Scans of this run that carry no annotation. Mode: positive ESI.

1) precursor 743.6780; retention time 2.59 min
[87.059,22];[183.144,15];[218.088,17];[240.139,38];[339.169,15];[426.828,15];[480.175,17];[497.199,24];[597.118,15];[698.673,15];[738.005,16];[738.330,22];[740.296,25];[743.677,100].

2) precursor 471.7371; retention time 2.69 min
[86.097,100];[87.098,12];[110.072,23];[132.102,61];[133.103,16];[245.187,18];[296.156,27];[340.042,16];[349.653,22];[350.932,12];[388.966,12];[412.995,12];[437.079,12];[469.194,19].

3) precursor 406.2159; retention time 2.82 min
[123.045,9];[133.081,8];[149.133,9];[181.976,8];[250.940,7];[257.033,8];[277.958,10];[320.051,7];[325.877,7];[329.128,8];[330.950,10];[358.079,8];[398.071,12];[406.220,100].

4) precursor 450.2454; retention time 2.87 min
[274.143,9];[276.151,17];[277.158,8];[315.007,11];[330.924,8];[331.862,11];[337.122,12];[355.185,10];[391.959,8];[412.014,9];[413.180,10];[426.884,13];[448.344,10];[450.244,100].

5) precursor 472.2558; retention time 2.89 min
[149.060,8];[201.128,10];[281.096,7];[290.207,8];[312.116,8];[366.953,5];[372.808,7];[384.928,6];[402.979,8];[409.131,8];[428.950,6];[449.105,6];[461.251,8];[472.254,100].

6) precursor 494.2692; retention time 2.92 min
[149.058,31];[159.027,19];[188.092,12];[232.127,9];[297.147,17];[298.153,10];[315.173,14];[321.111,13];[374.958,10];[390.945,9];[417.229,9];[420.015,13];[491.256,11];[494.272,100].

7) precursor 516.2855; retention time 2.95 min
[89.056,13];[221.137,11];[232.125,11];[253.138,12];[260.210,11];[339.175,13];[343.195,22];[343.237,12];[352.156,13];[352.916,11];[354.896,17];[394.117,11];[484.801,10];[516.281,100].

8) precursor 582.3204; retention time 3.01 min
[188.103,10];[208.049,9];[233.040,10];[294.880,9];[299.135,9];[301.034,10];[342.898,10];[377.053,10];[387.239,9];[411.132,14];[470.902,11];[537.999,11];[575.958,11];[582.328,100].

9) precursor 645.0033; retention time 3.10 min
[122.027,100];[276.920,52];[319.192,62];[355.270,81];[416.321,62];[421.042,65];[425.924,77];[448.097,71];[456.829,90];[511.304,71];[564.063,65];[569.979,54];[571.025,56];[584.942,69].

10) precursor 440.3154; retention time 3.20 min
[198.108,7];[199.023,9];[263.122,7];[268.203,13];[311.023,6];[322.811,9];[328.875,7];[385.141,5];[392.821,9];[397.287,7];[425.138,9];[425.294,10];[426.296,6];[440.314,100].

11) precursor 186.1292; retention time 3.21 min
[75.026,12];[77.004,11];[79.020,11];[107.057,7];[127.094,10];[145.102,23];[161.976,15];[163.115,100];[164.058,15];[164.114,5];[181.127,44];[186.131,17].

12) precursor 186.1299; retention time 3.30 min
[75.022,5];[89.040,6];[93.038,12];[111.059,8];[127.093,23];[128.090,6];[145.104,45];[146.113,10];[153.956,4];[163.113,100];[181.125,6].

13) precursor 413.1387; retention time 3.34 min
[135.118,11];[142.939,100];[253.196,9];[269.075,10];[272.213,9];[288.920,8];[290.957,9];[302.913,10];[307.161,8];[315.110,8];[333.165,13];[339.261,8];[365.105,8];[390.927,10].

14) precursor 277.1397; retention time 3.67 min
[123.119,5];[142.953,6];[171.051,7];[255.981,7];[275.275,21];[277.138,100].

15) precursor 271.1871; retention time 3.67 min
[173.060,6];[197.040,7];[201.052,16];[215.054,10];[246.928,10];[255.157,5];[271.191,100].

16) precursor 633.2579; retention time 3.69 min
[143.931,10];[203.080,11];[210.091,10];[255.106,10];[267.122,10];[271.111,12];[283.131,12];[286.136,14];[299.142,29];[353.187,11];[361.961,10];[403.176,14];[479.966,12];[633.256,100].

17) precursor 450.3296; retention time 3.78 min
[135.116,12];[158.082,7];[159.112,7];[199.149,8];[229.154,12];[244.206,7];[266.172,8];[321.261,11];[339.264,29];[414.243,9];[414.300,100];[415.299,36];[432.310,11];[432.338,6].

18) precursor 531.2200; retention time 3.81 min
[189.161,10];[254.976,13];[291.114,12];[296.268,11];[309.182,12];[310.806,9];[346.849,9];[355.190,16];[360.961,12];[384.850,12];[419.226,9];[428.484,10];[494.292,24];[531.225,100].

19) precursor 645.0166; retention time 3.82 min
[118.993,70];[301.147,89];[304.103,55];[380.805,59];[388.955,48];[399.062,48];[471.885,48];[484.999,88];[494.834,61];[504.965,46];[527.154,61];[582.036,50];[625.394,55];[645.022,100].

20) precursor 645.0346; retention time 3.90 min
[99.982,53];[173.056,58];[177.105,100];[241.879,74];[304.076,55];[318.833,51];[326.951,55];[407.061,75];[450.102,72];[496.739,53];[589.304,53];[602.884,53];[620.043,64];[642.333,85].

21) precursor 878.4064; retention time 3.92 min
[308.124,100];[309.125,18];[326.137,13];[327.134,2];[593.266,20];[594.262,5].

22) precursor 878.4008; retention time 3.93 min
[308.125,100];[309.128,22];[310.129,2];[326.135,14];[327.138,3];[593.262,28];[594.267,9].

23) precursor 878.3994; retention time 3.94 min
[308.124,100];[309.129,5];[326.136,5];[523.972,2];[593.263,14];[594.266,10];[595.533,2];[596.277,3];[647.867,2];[864.346,3].

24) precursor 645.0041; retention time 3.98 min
[177.099,36];[201.054,45];[327.122,29];[377.164,27];[413.844,32];[502.858,33];[522.243,24];[527.096,26];[528.193,25];[562.960,25];[584.220,24];[588.916,32];[625.292,24];[645.010,100].

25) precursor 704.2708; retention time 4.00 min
[126.964,8];[247.069,8];[299.137,25];[310.950,7];[379.179,8];[418.144,12];[430.751,8];[432.114,9];[489.137,8];[532.866,7];[644.011,100];[645.015,17];[679.327,9];[704.278,15].

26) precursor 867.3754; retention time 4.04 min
[83.024,7];[161.070,7];[278.200,8];[355.189,8];[371.196,7];[376.852,7];[394.852,7];[438.191,7];[453.166,100];[454.175,37];[455.165,13];[743.485,9];[754.916,7];[805.866,7].

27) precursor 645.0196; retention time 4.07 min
[143.052,81];[244.904,60];[308.759,57];[324.986,53];[327.151,62];[380.693,47];[398.882,60];[402.766,64];[404.773,100];[431.857,53];[449.969,64];[460.973,43];[483.120,51];[522.699,79].

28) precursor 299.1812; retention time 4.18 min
[174.939,4];[184.200,2];[195.142,3];[233.215,3];[253.177,7];[280.978,4];[297.243,2];[299.181,100].

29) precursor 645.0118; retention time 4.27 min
[231.116,64];[238.958,81];[272.942,95];[302.862,60];[372.875,69];[409.196,64];[427.037,62];[509.063,88];[594.307,60];[608.058,100];[621.065,67];[641.316,71];[643.155,76];[643.296,60].

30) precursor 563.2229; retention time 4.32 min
[221.009,6];[239.011,3];[343.201,4];[368.904,3];[387.189,100];[387.262,3];[388.190,26];[397.145,3];[437.193,3];[448.804,4];[457.209,4];[520.963,3];[561.403,4];[563.221,11].

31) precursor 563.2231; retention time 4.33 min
[255.034,11];[272.967,9];[297.083,11];[317.213,11];[387.190,100];[388.181,10];[388.210,22];[389.687,13];[468.020,14];[477.884,10];[496.837,9];[498.319,10];[525.343,9];[563.223,30].

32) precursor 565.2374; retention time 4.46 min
[134.995,8];[140.991,10];[291.948,9];[321.232,7];[387.189,7];[389.207,100];[390.212,55];[450.450,9];[450.493,10];[483.232,9];[494.189,9];[502.137,7];[502.854,7];[523.832,9].

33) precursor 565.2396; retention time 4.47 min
[158.965,10];[300.903,7];[308.289,8];[323.219,8];[357.146,10];[389.204,100];[390.211,27];[439.144,8];[448.900,8];[481.234,8];[498.800,10];[519.363,8];[533.975,10];[565.235,32].

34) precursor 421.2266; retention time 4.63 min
[115.955,42];[160.114,73];[221.053,45];[276.149,39];[307.042,50];[321.136,52];[338.188,64];[358.317,41];[358.744,42];[359.279,68];[377.203,52];[381.009,65];[419.179,48];[419.323,100].

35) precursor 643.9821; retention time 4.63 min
[174.946,60];[286.986,83];[311.229,67];[339.174,57];[349.198,55];[391.861,55];[416.356,71];[469.209,52];[523.529,100];[549.319,55];[560.149,57];[579.011,86];[582.758,69];[597.114,81].

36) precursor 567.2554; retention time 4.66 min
[80.947,5];[99.959,6];[198.179,5];[224.795,7];[227.020,5];[320.863,5];[339.200,5];[342.247,6];[389.181,6];[391.220,100];[392.222,28];[463.366,5];[535.923,5];[567.251,19].

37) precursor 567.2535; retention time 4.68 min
[80.946,9];[155.104,7];[159.006,6];[227.199,6];[239.013,6];[266.016,6];[291.195,6];[310.325,8];[384.707,4];[391.224,100];[392.224,39];[414.047,6];[565.552,5];[567.252,30].

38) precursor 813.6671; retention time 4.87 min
[184.071,100];[287.134,9];[305.237,7];[468.061,6];[484.857,8];[545.298,7];[633.083,7];[655.096,9];[689.081,8];[713.405,7];[739.120,7];[764.878,7];[797.683,7];[797.913,10].

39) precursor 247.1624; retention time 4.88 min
[80.945,7];[91.013,11];[124.085,100];[125.081,10];[148.089,13];[186.128,9];[188.965,9];[203.131,11];[206.151,9];[221.144,16];[247.162,16].

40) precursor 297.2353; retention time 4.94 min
[80.947,11];[83.085,14];[122.103,7];[133.097,6];[189.955,7];[233.221,7];[245.239,11];[263.237,10];[295.304,7];[297.236,100].

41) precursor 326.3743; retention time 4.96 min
[77.005,67];[80.949,59];[85.099,71];[186.218,31];[187.218,78];[222.874,41];[235.204,73];[249.143,55];[265.215,41];[267.101,100];[281.917,65];[286.961,49].

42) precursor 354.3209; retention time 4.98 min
[93.033,8];[95.014,7];[97.030,10];[97.103,9];[125.128,7];[159.120,8];[167.123,6];[178.131,7];[313.288,41];[314.300,7];[319.262,9];[331.304,100];[332.303,16];[354.321,21].

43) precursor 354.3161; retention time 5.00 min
[99.059,21];[119.071,10];[131.087,15];[135.083,9];[141.109,9];[147.082,10];[240.920,9];[295.277,20];[313.291,32];[314.290,11];[324.329,10];[331.301,100];[332.309,22];[352.259,11].

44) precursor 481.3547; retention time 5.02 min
[80.948,11];[125.132,8];[138.905,12];[149.028,11];[161.135,14];[163.033,9];[309.156,12];[325.879,10];[326.059,16];[465.361,8];[466.359,12];[466.380,12];[479.348,14];[481.350,100].

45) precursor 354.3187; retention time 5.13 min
[75.027,15];[99.060,25];[113.077,12];[117.072,13];[147.083,16];[149.105,10];[161.102,11];[223.238,10];[295.280,10];[313.291,48];[314.291,15];[331.306,100];[332.306,32];[352.257,16].

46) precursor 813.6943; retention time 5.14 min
[124.999,7];[184.037,5];[184.072,100];[186.075,4];[320.860,4];[421.300,3];[477.346,4];[512.343,3];[572.257,3];[692.649,3];[694.721,4];[713.986,3];[757.633,5];[792.521,3].

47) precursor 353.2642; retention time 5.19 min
[77.006,12];[95.020,8];[97.102,24];[113.077,17];[117.077,13];[131.087,17];[258.962,8];[313.292,25];[331.300,100];[332.304,19];[333.318,9];[349.314,9];[350.311,14];[353.268,96].

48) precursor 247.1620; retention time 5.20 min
[124.086,100];[148.085,6];[165.113,16];[189.110,8];[211.259,7];[212.073,8];[212.140,13];[213.025,6];[219.070,7].

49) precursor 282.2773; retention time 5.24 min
[86.059,81];[93.069,54];[113.082,75];[121.098,48];[125.093,52];[125.128,49];[135.115,100];[139.100,48];[142.123,92];[177.161,54];[195.177,46];[247.243,98];[265.251,86];[266.255,84].

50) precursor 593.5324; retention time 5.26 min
[189.166,7];[208.099,7];[244.211,7];[309.273,9];[323.243,10];[325.213,7];[450.332,8];[455.140,8];[518.235,7];[560.463,8];[575.519,24];[576.526,17];[577.516,11];[593.529,100].

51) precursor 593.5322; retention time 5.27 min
[139.072,9];[245.227,17];[257.187,8];[299.055,9];[368.777,9];[435.345,9];[557.013,11];[575.517,34];[576.513,33];[577.495,10];[577.527,12];[590.438,17];[591.376,11];[593.531,100].

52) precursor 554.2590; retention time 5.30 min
[156.872,40];[233.918,43];[243.119,44];[250.988,56];[259.092,41];[361.240,49];[376.990,41];[384.111,39];[420.178,43];[430.989,53];[441.289,43];[492.293,48];[551.643,100];[554.260,90].

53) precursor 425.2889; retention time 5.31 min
[184.891,11];[205.861,6];[261.181,10];[265.253,8];[291.965,6];[301.137,6];[309.840,7];[329.176,8];[347.216,7];[363.987,6];[369.317,6];[381.426,6];[423.306,7];[425.288,100].

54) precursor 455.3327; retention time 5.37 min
[124.036,8];[167.143,10];[170.964,12];[192.979,8];[260.994,9];[264.982,7];[284.855,10];[303.131,8];[418.233,8];[427.508,10];[435.191,9];[438.354,9];[453.304,9];[455.334,100].

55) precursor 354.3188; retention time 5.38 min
[77.005,23];[95.015,23];[97.044,7];[117.063,7];[129.073,8];[131.086,14];[147.084,22];[279.352,7];[285.259,7];[295.276,10];[313.294,62];[314.292,20];[331.302,100];[332.303,19].

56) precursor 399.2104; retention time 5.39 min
[80.950,7];[136.047,7];[151.143,11];[158.951,6];[207.000,7];[277.177,11];[367.226,7];[368.996,9];[378.261,5];[379.315,10];[384.331,6];[396.204,10];[397.330,5];[399.211,100].

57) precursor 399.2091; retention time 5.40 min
[80.947,7];[156.107,8];[186.061,8];[216.866,7];[249.144,6];[332.810,7];[340.892,7];[362.769,8];[377.996,8];[378.247,10];[379.306,15];[384.342,6];[397.322,8];[399.211,100].

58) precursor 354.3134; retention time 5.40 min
[113.077,12];[117.073,15];[118.074,7];[127.093,16];[131.086,15];[147.080,8];[187.145,8];[293.269,8];[295.283,12];[313.293,41];[314.294,14];[331.301,100];[332.305,19];[349.318,10].

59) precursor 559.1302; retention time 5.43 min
[205.115,3];[225.180,4];[287.011,4];[300.095,4];[301.213,15];[337.159,4];[339.255,5];[357.071,5];[371.113,3];[373.991,3];[479.391,4];[527.295,3];[557.299,4];[559.133,100].

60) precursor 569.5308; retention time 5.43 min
[201.053,2];[282.271,6];[299.302,4];[311.316,5];[313.291,3];[315.180,2];[355.266,3];[391.368,2];[535.337,4];[551.523,12];[552.539,8];[566.549,3];[567.370,3];[569.533,100].

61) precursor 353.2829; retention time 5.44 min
[95.014,7];[113.077,7];[147.083,5];[149.095,8];[167.185,4];[306.063,4];[309.882,5];[313.290,28];[314.286,4];[331.303,46];[332.309,12];[349.316,7];[351.209,4];[353.278,100].

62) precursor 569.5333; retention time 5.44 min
[198.048,1];[281.291,2];[282.277,3];[283.284,2];[293.119,1];[295.281,2];[299.239,2];[310.308,2];[317.245,2];[551.523,4];[552.525,2];[566.564,2];[567.574,1];[569.532,100].

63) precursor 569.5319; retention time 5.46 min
[141.108,1];[200.198,2];[282.274,2];[299.300,3];[310.323,3];[311.310,3];[313.285,1];[328.338,2];[343.221,3];[498.698,2];[551.519,5];[553.498,2];[566.575,3];[569.531,100].

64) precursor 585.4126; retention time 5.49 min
[137.057,34];[164.914,23];[259.202,22];[297.129,53];[299.138,34];[300.147,24];[343.149,23];[356.361,22];[361.227,100];[505.292,20];[548.809,24];[570.546,22];[576.910,27];[585.421,99].

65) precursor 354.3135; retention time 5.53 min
[75.026,16];[77.006,28];[95.018,12];[129.072,17];[227.103,18];[276.882,12];[292.126,11];[295.285,28];[313.289,39];[314.295,17];[317.319,13];[331.301,100];[332.296,23];[354.318,81].

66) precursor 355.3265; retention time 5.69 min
[85.096,19];[100.071,17];[101.043,13];[113.075,21];[117.072,20];[129.072,18];[148.089,13];[150.097,12];[295.283,14];[313.293,37];[331.299,100];[332.308,37];[333.298,21];[351.316,14].

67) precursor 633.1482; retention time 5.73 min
[149.130,3];[281.038,3];[302.056,3];[317.244,3];[331.108,4];[332.104,7];[357.074,6];[371.099,8];[429.079,3];[444.739,4];[597.384,3];[631.445,4];[631.521,4];[633.152,100].

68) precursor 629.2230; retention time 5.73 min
[207.035,13];[223.059,42];[266.998,21];[285.011,12];[297.083,18];[343.097,10];[355.067,100];[357.060,18];[359.029,10];[371.100,46];[372.104,13];[429.083,12];[445.125,18];[629.223,11].

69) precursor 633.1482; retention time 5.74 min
[208.035,2];[223.060,4];[225.062,3];[297.079,2];[331.109,2];[355.069,3];[356.072,3];[357.065,3];[371.100,4];[372.095,3];[373.099,5];[374.103,3];[447.118,3];[633.155,100].

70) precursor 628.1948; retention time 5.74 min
[207.034,15];[223.064,40];[266.998,14];[268.993,15];[281.049,24];[282.049,18];[299.057,17];[341.017,23];[355.068,79];[356.069,40];[357.066,22];[371.102,100];[429.085,25];[445.122,25].

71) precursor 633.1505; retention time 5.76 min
[223.060,4];[225.066,4];[266.995,2];[297.086,2];[300.063,3];[331.104,4];[355.064,3];[357.066,4];[371.100,4];[372.103,2];[373.100,9];[376.102,2];[630.244,3];[633.148,100].

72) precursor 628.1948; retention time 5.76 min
[223.063,46];[281.051,18];[285.007,30];[299.060,33];[331.103,100];[332.099,18];[343.105,30];[355.072,57];[356.072,33];[359.028,20];[371.101,71];[372.097,44];[373.104,22];[445.117,35].

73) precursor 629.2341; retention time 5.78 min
[223.062,4];[283.102,6];[299.111,5];[331.100,100];[332.102,19];[333.115,5];[343.103,40];[344.103,9];[345.111,7];[357.064,4];[371.095,8];[445.111,5];[627.220,6];[629.235,44].

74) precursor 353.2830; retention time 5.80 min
[77.005,14];[93.862,13];[113.079,10];[125.018,9];[147.070,10];[147.081,11];[161.094,12];[161.133,9];[226.748,11];[313.297,24];[331.305,54];[332.311,22];[349.315,13];[353.285,100].

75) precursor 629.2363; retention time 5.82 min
[331.102,100];[332.098,11];[332.130,7];[343.103,23];[344.110,7];[355.065,11];[371.096,12];[429.093,6];[497.401,6];[503.407,6];[552.927,5];[573.534,6];[610.317,5];[629.242,68].

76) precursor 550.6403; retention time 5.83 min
[279.047,65];[296.263,70];[298.345,83];[302.824,83];[327.102,88];[329.968,98];[364.993,78];[405.328,70];[414.956,65];[481.244,75];[507.388,68];[507.971,100];[532.230,88];[548.624,65].

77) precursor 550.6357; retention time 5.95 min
[169.082,63];[188.908,63];[252.876,88];[258.798,72];[307.022,77];[379.875,60];[411.092,56];[421.855,63];[456.406,60];[466.811,58];[491.077,56];[516.455,60];[516.629,81];[548.287,100].

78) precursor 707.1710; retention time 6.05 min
[207.031,4];[218.921,3];[223.059,4];[311.887,4];[371.817,4];[372.113,6];[373.103,4];[446.132,4];[446.728,4];[447.753,5];[453.798,4];[475.789,4];[691.102,3];[707.171,100].

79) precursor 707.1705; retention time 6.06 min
[225.057,1];[297.082,2];[301.057,1];[355.069,4];[356.079,2];[357.069,3];[359.026,2];[372.069,1];[372.107,3];[373.108,2];[445.133,2];[447.114,2];[684.927,2];[707.171,100].

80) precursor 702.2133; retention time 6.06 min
[223.062,60];[224.058,18];[281.052,26];[297.081,22];[299.060,21];[355.067,100];[356.068,35];[359.025,27];[371.102,68];[372.098,38];[429.092,33];[430.087,19];[445.123,56];[447.117,22].

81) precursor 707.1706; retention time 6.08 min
[224.059,2];[298.077,1];[356.073,1];[357.068,5];[361.033,1];[373.091,2];[374.104,1];[431.089,1];[447.130,2];[478.772,2];[537.278,1];[703.501,1];[705.507,1];[707.170,100].

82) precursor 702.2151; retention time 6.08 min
[167.053,21];[207.029,35];[223.061,38];[224.064,19];[225.049,21];[299.060,19];[341.016,48];[355.065,89];[359.028,46];[371.101,100];[372.102,26];[373.109,36];[429.084,20];[446.124,26].

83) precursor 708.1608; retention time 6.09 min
[88.049,8];[284.832,8];[287.820,9];[298.880,7];[305.899,7];[323.126,9];[371.112,7];[388.175,9];[543.336,8];[545.884,7];[568.008,9];[574.469,7];[642.710,7];[708.170,100].

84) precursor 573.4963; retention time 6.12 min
[176.119,12];[244.886,11];[247.059,14];[269.175,10];[272.839,13];[286.982,13];[299.307,11];[306.826,11];[381.296,10];[385.986,9];[407.928,13];[478.788,16];[498.401,10];[573.496,100].

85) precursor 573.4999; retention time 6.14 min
[107.967,11];[200.956,13];[206.898,12];[216.924,10];[231.203,13];[288.827,10];[312.295,12];[318.761,14];[324.163,11];[360.752,9];[365.001,10];[422.710,9];[488.956,12];[573.493,100].

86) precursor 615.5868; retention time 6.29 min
[191.012,9];[259.047,15];[276.880,9];[281.841,11];[284.814,12];[286.829,11];[337.204,13];[342.762,13];[446.955,9];[517.174,9];[551.976,10];[559.540,15];[560.522,9];[615.583,100].

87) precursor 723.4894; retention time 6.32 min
[130.095,6];[232.825,5];[495.253,6];[551.338,8];[607.396,18];[632.603,5];[656.176,6];[663.447,15];[664.462,13];[665.447,5];[685.437,100];[686.438,48];[687.436,7];[688.414,5].

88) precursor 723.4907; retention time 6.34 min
[439.210,3];[495.251,7];[551.324,7];[607.381,10];[608.401,6];[653.725,3];[663.458,19];[664.452,11];[665.450,3];[685.376,5];[685.433,100];[686.442,32];[687.448,10];[723.497,4].

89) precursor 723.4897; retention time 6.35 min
[439.200,4];[495.261,14];[551.340,8];[552.328,4];[607.395,12];[608.413,3];[609.394,2];[663.459,14];[664.459,16];[665.477,3];[685.359,2];[685.438,100];[686.442,29];[687.445,3].

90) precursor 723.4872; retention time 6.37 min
[440.211,3];[495.272,6];[496.265,4];[551.333,6];[552.334,6];[607.390,15];[608.404,5];[663.454,25];[664.459,7];[665.478,3];[685.435,100];[686.286,2];[686.438,48];[687.434,10].

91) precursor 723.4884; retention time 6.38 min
[439.208,4];[495.267,3];[496.265,3];[528.005,2];[551.329,7];[552.330,3];[607.393,9];[608.398,6];[663.451,20];[664.463,14];[665.467,2];[685.438,100];[686.441,26].

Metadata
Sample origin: Homo sapiens
Instrument: maXis
Project: DrugMetabolism
